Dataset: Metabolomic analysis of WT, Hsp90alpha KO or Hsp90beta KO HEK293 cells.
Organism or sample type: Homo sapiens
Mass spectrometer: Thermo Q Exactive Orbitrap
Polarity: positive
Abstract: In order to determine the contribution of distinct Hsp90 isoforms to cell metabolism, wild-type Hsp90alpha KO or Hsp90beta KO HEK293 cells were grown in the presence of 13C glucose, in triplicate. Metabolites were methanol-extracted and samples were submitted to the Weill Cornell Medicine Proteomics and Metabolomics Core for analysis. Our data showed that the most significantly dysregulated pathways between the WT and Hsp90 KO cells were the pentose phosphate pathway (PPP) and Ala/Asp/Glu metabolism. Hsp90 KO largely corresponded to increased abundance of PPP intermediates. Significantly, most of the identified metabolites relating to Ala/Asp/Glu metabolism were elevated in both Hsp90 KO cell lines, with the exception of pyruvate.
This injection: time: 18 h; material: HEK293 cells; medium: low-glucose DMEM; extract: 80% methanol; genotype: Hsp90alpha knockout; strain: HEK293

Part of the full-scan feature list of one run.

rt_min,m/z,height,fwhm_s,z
6.74,132.106,1.2e6,13,-
6.74,342.169,7.8e5,13,1
6.74,176.066,7.1e5,14,1
6.74,133.099,5.9e5,11,-
6.76,119.089,1.3e6,6,-
6.76,74.096,6.3e5,33,-
6.76,186.112,5.6e5,14,-
6.78,95.060,5.0e5,48,-
6.84,176.139,1.9e6,16,1
6.84,235.165,4.4e5,10,1
6.86,118.086,3.7e7,14,1
6.86,114.091,8.3e5,24,-
6.86,257.147,4.1e5,10,1
6.88,140.068,2.7e6,11,1
6.94,137.046,4.3e6,19,1
6.94,264.081,7.0e5,22,-
6.94,483.193,4.7e5,11,1
6.96,220.118,2.1e7,14,1
6.96,242.099,1.6e7,14,1
6.96,291.069,3.1e6,22,1
6.96,269.088,1.4e6,17,1
6.96,108.081,9.2e5,18,-
6.96,461.210,7.0e5,8,1
6.96,477.175,4.9e5,11,1
6.96,299.091,4.4e5,18,-
6.96,332.096,4.3e5,20,1
6.98,296.086,6.9e5,22,-
6.98,202.107,6.9e5,16,1
7.00,86.096,9.4e6,4,1
7.00,132.096,1.2e6,12,-
7.00,389.159,6.0e5,16,1
7.00,133.099,5.0e5,8,-
7.02,307.043,5.4e5,24,1
7.06,132.102,1.7e8,17,1
7.06,133.105,1.2e7,16,1
7.06,86.096,1.1e7,8,1
7.08,83.060,2.6e6,13,-
7.08,104.070,5.2e5,62,-
7.10,102.128,4.5e6,22,-
7.10,81.045,1.3e6,22,-
7.10,108.081,8.6e5,17,-
7.10,342.169,7.7e5,14,1
7.10,271.096,4.3e5,39,-
7.12,198.087,7.0e5,12,1
7.18,74.096,6.0e5,6,-
7.18,162.076,5.9e5,14,1
7.24,171.076,8.2e5,15,1
7.29,178.086,6.7e5,15,1
7.35,102.128,4.2e6,11,-
7.43,81.045,1.2e6,26,-
7.43,159.092,4.2e5,16,-
7.47,205.097,1.2e7,15,1
7.47,188.070,7.2e6,15,1
7.47,249.061,7.1e5,16,1
7.49,83.060,2.2e6,29,-
7.51,150.058,5.6e7,15,1
7.51,133.032,7.1e6,15,1
7.54,102.128,4.2e6,5,-
7.54,104.053,1.1e6,15,1
7.56,194.022,6.5e5,17,-
7.58,74.096,5.9e5,20,-
7.60,267.058,5.1e5,11,1
7.62,141.066,2.1e6,13,1
7.77,165.051,9.3e5,148,-
7.81,148.097,4.2e5,18,1
7.89,187.108,4.3e5,14,1
7.91,74.096,5.7e5,11,-
7.93,72.081,1.8e6,5,-
7.93,88.112,4.1e5,140,-
7.97,83.060,1.4e6,15,-
7.99,70.065,1.2e6,5,-
7.99,80.049,4.2e5,31,-
8.01,108.081,9.3e5,42,-
8.01,114.091,8.3e5,44,-
8.01,74.096,6.7e5,24,-
8.03,118.086,5.5e7,9,1
8.03,119.089,3.2e6,15,1
8.03,72.081,3.2e6,12,1
8.03,130.159,3.1e6,96,-
8.03,83.060,1.6e6,4,-
8.03,312.122,5.4e5,12,1
8.05,124.087,6.5e5,92,-
8.05,117.068,5.0e5,6,1
8.08,102.128,5.5e6,27,-
8.08,116.066,9.1e5,10,-
8.08,116.064,4.1e5,7,-
8.10,310.107,5.1e5,11,1
8.10,192.576,5.0e5,10,2
8.12,116.071,1.7e8,15,1
8.12,70.065,2.7e6,13,1
8.12,170.092,2.6e6,18,1
8.12,138.052,1.3e6,11,1
8.12,384.143,7.4e5,10,1
8.12,368.166,5.8e5,10,1
8.14,117.074,1.1e7,15,1
8.14,253.115,5.2e5,11,1
8.14,192.074,4.6e5,13,-
8.16,116.075,1.3e6,13,1
8.16,255.065,5.7e5,16,1
8.18,160.034,1.3e6,17,-
8.20,398.123,8.2e5,8,1
8.26,324.086,4.1e5,13,1
8.32,174.014,7.3e5,18,1
8.34,141.066,1.3e6,17,1
8.34,303.056,4.5e5,17,1
8.36,104.107,7.1e5,15,-
8.38,102.128,5.3e6,10,-
8.38,74.096,6.6e5,20,-
8.38,80.049,4.5e5,32,-
8.52,83.060,2.3e6,29,-
8.52,182.048,4.8e5,21,1
8.56,162.112,6.9e7,13,1
8.56,160.133,4.8e6,13,1
8.56,184.094,4.7e5,13,1
8.59,104.107,6.1e6,4,-
8.59,189.087,4.3e5,26,1
8.59,117.074,4.0e5,12,-
8.61,146.117,1.5e7,15,1
8.61,147.121,1.2e6,13,1
8.61,74.096,8.1e5,6,1
8.61,211.069,7.1e5,21,1
8.63,132.102,1.8e6,12,-
8.63,147.044,5.6e5,6,-
8.65,104.107,2.0e7,9,1
8.65,265.111,4.9e6,12,1
8.65,83.060,2.4e6,7,-
8.65,74.096,7.9e5,52,1
8.67,81.045,1.1e6,85,-
8.67,226.045,1.0e6,16,1
8.69,74.096,7.1e5,7,-
8.69,105.042,5.0e5,52,-
8.71,182.081,4.6e7,16,1
8.71,136.076,5.7e6,16,1
8.71,165.054,5.0e6,16,1
8.71,122.081,1.2e6,18,1
8.71,144.102,9.0e5,13,1
8.71,123.044,7.2e5,16,1
8.71,234.077,6.8e5,48,-
8.73,222.055,1.5e6,194,-
8.73,86.096,1.1e6,5,-
8.73,147.044,6.9e5,11,1
8.73,206.077,4.6e5,78,-
8.75,173.092,8.5e5,11,1
8.77,132.102,1.5e6,63,-
8.77,367.081,6.3e5,15,1
8.79,192.024,1.4e6,33,1
8.81,100.112,6.5e5,14,1
8.85,102.128,5.2e6,6,-
8.87,241.049,5.3e5,131,1
8.89,86.096,5.4e6,8,1
8.89,165.051,9.3e5,49,-
8.91,139.050,4.1e5,15,1
8.93,181.028,2.9e6,199,-
8.96,86.096,4.3e6,6,-
8.96,170.092,1.7e6,14,1
9.02,232.118,5.1e5,19,1
9.04,157.061,8.7e5,15,1
9.04,175.108,7.0e5,14,1
9.06,277.089,5.8e5,15,1
9.21,127.050,1.1e6,13,1
9.23,385.128,1.7e6,17,1
9.23,407.110,4.5e5,15,1
9.26,102.128,4.9e6,9,-
9.26,104.071,1.7e6,31,1
9.34,210.017,7.1e5,14,1
9.36,166.053,8.2e6,13,1
9.36,188.035,2.6e6,11,1
9.51,280.092,3.3e6,9,1
9.51,176.040,4.7e5,7,-
9.53,154.059,3.8e6,12,-
9.53,118.086,9.0e5,6,-
9.55,132.067,5.3e6,15,1
9.55,542.231,4.6e5,8,1
9.59,258.110,2.1e7,16,1
9.59,389.179,3.2e6,16,1
9.59,261.120,7.5e5,17,-
9.59,520.249,5.7e5,12,1
9.61,651.318,6.1e5,11,1
9.63,90.055,1.6e6,8,-
9.65,787.423,7.2e5,11,1
9.67,102.128,5.6e6,26,-
9.67,525.285,5.5e6,12,1
9.67,656.354,1.0e6,11,1
9.69,132.071,3.2e6,13,-
9.69,394.215,6.0e5,13,-
9.69,809.405,5.6e5,13,-
9.71,163.133,1.8e6,190,-
9.71,88.112,5.6e5,127,-
9.73,263.146,6.1e7,17,1
9.73,90.055,9.9e6,5,-
9.73,133.074,4.9e6,14,-
9.73,83.060,2.4e6,8,-
9.73,132.070,1.5e6,16,-
9.73,264.143,1.1e6,17,-
9.73,547.267,4.5e5,18,-
9.75,74.096,7.6e5,28,-
9.75,114.066,7.6e5,24,-
9.75,678.336,5.0e5,17,1
9.77,132.077,4.6e8,25,1
9.77,285.128,2.0e6,23,1
9.77,136.048,1.2e6,26,-
9.77,416.197,9.7e5,19,-
9.77,343.164,4.2e5,15,-
9.79,154.059,4.1e6,15,1
9.79,260.135,1.1e6,12,1
9.79,145.984,5.5e5,12,-
9.81,120.065,8.7e7,14,1
9.81,102.055,5.1e6,13,-
9.81,121.069,3.4e6,14,1
9.81,132.082,3.2e6,24,-
9.81,132.072,2.7e6,8,-
9.81,161.092,5.5e5,14,-
9.83,90.055,2.2e7,6,1
9.83,129.066,1.1e7,15,1
9.83,93.065,2.4e6,14,-
9.83,83.060,2.3e6,16,-
9.83,131.082,5.9e5,15,-
9.85,74.060,2.9e6,14,-
9.85,287.146,8.4e5,13,1
9.85,120.061,5.7e5,15,-
9.87,81.045,1.1e6,38,-
9.87,164.029,8.8e5,9,-
9.87,200.040,4.9e5,9,-
9.87,396.128,4.3e5,8,-
9.89,156.077,6.8e7,17,1
9.89,90.055,2.1e7,7,1
9.89,102.128,6.2e6,18,-
9.89,178.058,2.4e6,9,1
9.89,110.071,1.5e6,15,1
9.89,114.091,1.0e6,167,-
9.89,157.074,7.6e5,15,-
9.91,108.081,1.2e6,120,-
9.95,146.092,3.1e6,13,1
9.95,269.039,1.5e6,8,1
9.95,118.086,9.6e5,29,-
9.97,247.057,2.4e6,12,1
9.99,102.055,1.8e6,5,-
9.99,356.077,7.3e5,7,1
9.99,196.073,5.7e5,16,1
10.01,344.088,1.7e6,8,1
10.01,132.067,6.8e5,5,-
10.03,110.027,1.6e7,11,1
10.03,322.106,6.8e6,11,1
10.03,108.081,1.0e6,7,-
10.05,235.041,1.4e6,10,1
10.05,74.096,7.3e5,11,-
10.05,92.016,6.1e5,11,-
10.05,80.049,5.7e5,93,-
10.05,469.076,4.6e5,6,-
10.09,485.070,9.5e5,8,1
10.09,610.085,6.6e5,8,1
10.11,133.080,4.5e6,5,-
10.11,245.080,4.8e5,18,1
10.11,735.099,4.2e5,7,-
10.13,83.060,2.1e6,6,-
10.13,132.102,1.2e6,32,-
10.13,74.096,8.0e5,102,-
10.15,148.073,7.9e5,5,-
10.15,124.087,6.7e5,387,-
10.17,126.022,1.2e8,13,1
10.17,167.048,7.9e6,13,1
10.17,349.117,1.3e6,7,1
10.17,127.021,9.2e5,12,-
10.17,117.066,5.1e5,8,-
10.17,127.019,4.5e5,13,-
10.19,90.055,1.4e7,6,-
10.19,251.036,5.5e6,13,1
10.19,84.044,5.3e6,5,-
10.19,143.048,3.8e6,13,-
10.19,130.159,3.8e6,32,-
10.19,361.182,1.3e6,8,1
10.19,293.145,1.3e6,8,1
10.19,251.123,1.1e6,8,-
10.19,522.120,1.1e6,11,1
10.19,647.135,7.2e5,9,1
10.19,772.148,6.0e5,8,1
10.19,229.118,5.6e5,15,-
10.21,102.128,6.7e6,45,-
10.21,101.071,2.9e6,6,1
10.21,130.044,1.5e6,6,-
10.21,501.066,9.5e5,14,1
10.21,376.051,9.1e5,12,-
10.21,218.102,5.7e5,24,-
10.21,147.095,4.1e5,7,-
10.23,148.073,4.4e6,14,-
10.23,626.080,8.4e5,12,1
10.23,147.066,8.2e5,12,-
10.23,787.074,4.9e5,11,-
10.25,288.138,3.4e6,19,1
10.25,785.078,6.3e5,9,-
10.25,783.080,6.2e5,12,-
10.26,147.076,5.3e8,8,1
10.26,130.050,2.5e8,14,1
10.26,148.079,3.4e7,14,1
10.26,171.076,1.8e7,15,1
10.26,282.118,1.1e6,18,-
10.26,108.081,1.1e6,16,-
10.26,215.069,7.8e5,14,-
10.26,707.075,6.6e5,14,-
10.26,192.934,4.4e5,13,-
10.28,90.055,1.5e7,8,-
10.28,84.044,5.8e6,9,1
10.28,101.071,3.2e6,6,1
10.28,340.047,1.1e6,17,-
10.28,131.047,9.6e5,14,-
10.28,167.679,7.3e5,11,-
10.28,115.817,5.3e5,11,-
10.30,147.071,3.0e6,16,-
10.30,118.086,2.5e6,12,-
10.30,709.072,2.4e6,15,-
10.30,360.149,5.3e5,20,-
10.32,713.066,5.6e6,17,1
10.32,338.050,1.4e6,14,-
10.32,177.043,7.1e5,13,-
10.32,80.049,6.7e5,94,-
10.32,446.053,5.9e5,14,-
10.32,342.044,5.8e5,14,-
10.32,444.056,4.9e5,15,-
10.32,773.076,4.7e5,24,1
10.34,711.069,4.6e6,17,1
10.34,104.071,2.7e6,24,-
10.34,717.060,2.5e6,15,1
10.34,383.122,1.3e6,18,1
10.34,179.040,5.6e5,15,-
10.34,380.112,5.2e5,18,1
10.36,118.086,3.3e6,15,1
10.36,523.047,4.7e5,26,-
10.38,336.053,7.0e5,17,-
10.40,398.033,5.5e5,19,-
10.40,333.086,4.3e5,13,-
10.42,76.039,6.4e6,4,-
10.44,117.066,1.1e6,5,-
10.44,169.986,5.7e5,9,-
10.44,178.071,5.1e5,13,-
10.46,76.039,3.1e7,4,1
10.46,148.004,1.5e6,12,-
10.46,201.054,1.2e6,8,-
10.48,90.055,1.1e7,17,-
10.48,169.058,1.4e6,8,1
10.48,155.042,6.3e5,8,-
10.50,170.058,4.4e7,13,1
10.50,133.061,1.2e7,11,1
10.50,332.561,1.3e6,12,2
10.50,77.043,1.0e6,13,-
10.50,324.149,1.0e6,13,1
10.50,316.126,9.4e5,8,1
10.50,192.039,4.4e5,7,-
10.52,76.039,3.8e7,11,1
10.52,248.035,1.2e6,12,-
10.52,339.108,1.0e6,8,-
10.54,163.133,1.8e6,6,-
10.54,123.055,8.8e5,10,-
10.54,789.130,6.9e5,14,1
10.56,76.039,3.4e7,4,-
10.56,117.066,3.4e6,12,-
10.56,669.132,2.3e6,14,1
10.56,227.114,1.1e6,14,1
10.56,125.071,6.8e5,564,-
10.58,664.116,1.4e7,14,1
10.58,212.095,3.2e6,23,1
10.58,81.045,9.3e5,59,-
10.58,73.789,5.9e5,14,-
10.60,106.050,6.8e6,5,-
10.60,123.055,9.2e5,8,-
10.62,216.063,3.0e6,12,1
10.62,107.053,1.1e6,5,-
10.62,323.145,9.4e5,13,-
10.64,136.062,5.5e5,21,1
10.66,686.098,8.9e5,17,1
10.68,315.149,1.3e7,12,1
10.68,258.128,8.2e5,15,-
10.68,314.146,7.2e5,11,-
10.68,238.045,4.2e5,12,-
10.70,106.050,2.7e7,7,1
10.70,109.060,2.3e6,7,-
10.70,337.131,9.5e5,10,-
10.70,88.039,7.8e5,10,1
10.70,231.064,5.1e5,11,-
10.72,309.129,4.8e6,13,1
10.72,130.159,3.1e6,6,-
10.72,83.060,2.5e6,12,-
10.72,289.048,5.9e5,12,-
10.74,176.103,1.5e7,8,1
10.74,159.076,3.9e6,8,1
10.74,262.050,2.9e6,10,1
10.74,132.102,1.1e6,31,-
10.74,331.111,1.1e6,8,1
10.74,399.144,1.0e6,10,1
10.74,278.100,8.3e5,10,-
10.74,198.085,7.3e5,7,-
10.76,266.094,6.0e5,7,-
10.78,244.112,1.9e6,8,-
10.78,238.092,5.7e5,8,-
10.78,331.069,5.0e5,5,-
10.80,206.055,3.3e6,21,1
10.80,847.181,7.2e5,7,1
10.80,297.588,4.7e5,5,-
10.82,389.121,1.8e6,6,1
10.82,353.123,1.6e6,8,1
10.84,427.106,8.6e5,7,-
